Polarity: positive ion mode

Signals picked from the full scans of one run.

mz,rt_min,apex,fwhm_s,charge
129.039,7.95,6.1e0,4,-
111.523,7.97,2.5e1,5,-
143.964,7.98,2.8e1,5,-
125.990,7.98,6.1e0,3,-
145.954,7.99,1.7e1,5,-
112.959,7.99,1.3e1,6,-
172.970,8.01,1.7e1,4,-
101.061,8.02,9.7e0,4,-
131.973,8.02,7.1e0,8,-
112.516,8.03,1.5e1,4,-
748.388,8.05,8.4e0,4,-
113.966,8.06,4.7e1,7,-
576.152,8.07,6.1e1,4,-
100.513,8.07,3.0e1,6,-
101.043,8.07,1.1e1,6,-
145.961,8.07,9.1e0,4,-
145.005,8.07,5.1e0,4,-
505.231,8.08,7.9e1,5,-
557.153,8.08,2.2e1,5,-
153.978,8.08,1.7e1,3,-
114.970,8.08,1.6e1,7,-
156.966,8.09,2.9e1,7,-
111.516,8.10,2.3e1,8,-
579.115,8.10,6.9e0,5,-
102.035,8.11,1.6e1,5,-
130.002,8.11,1.0e1,7,-
115.967,8.11,7.3e0,3,-
169.974,8.12,1.9e1,5,-
128.975,8.13,2.0e1,6,-
149.956,8.13,1.7e1,10,-
110.516,8.13,7.8e0,5,-
160.962,8.13,9.1e0,6,-
141.960,8.15,7.4e1,6,-
100.511,8.15,2.3e1,3,-
159.965,8.16,2.8e1,6,-
282.908,8.16,1.6e1,7,-
110.020,8.18,6.1e1,38,-
111.984,8.18,1.1e1,4,-
109.517,8.19,7.1e0,4,-
113.026,8.20,1.4e1,6,-
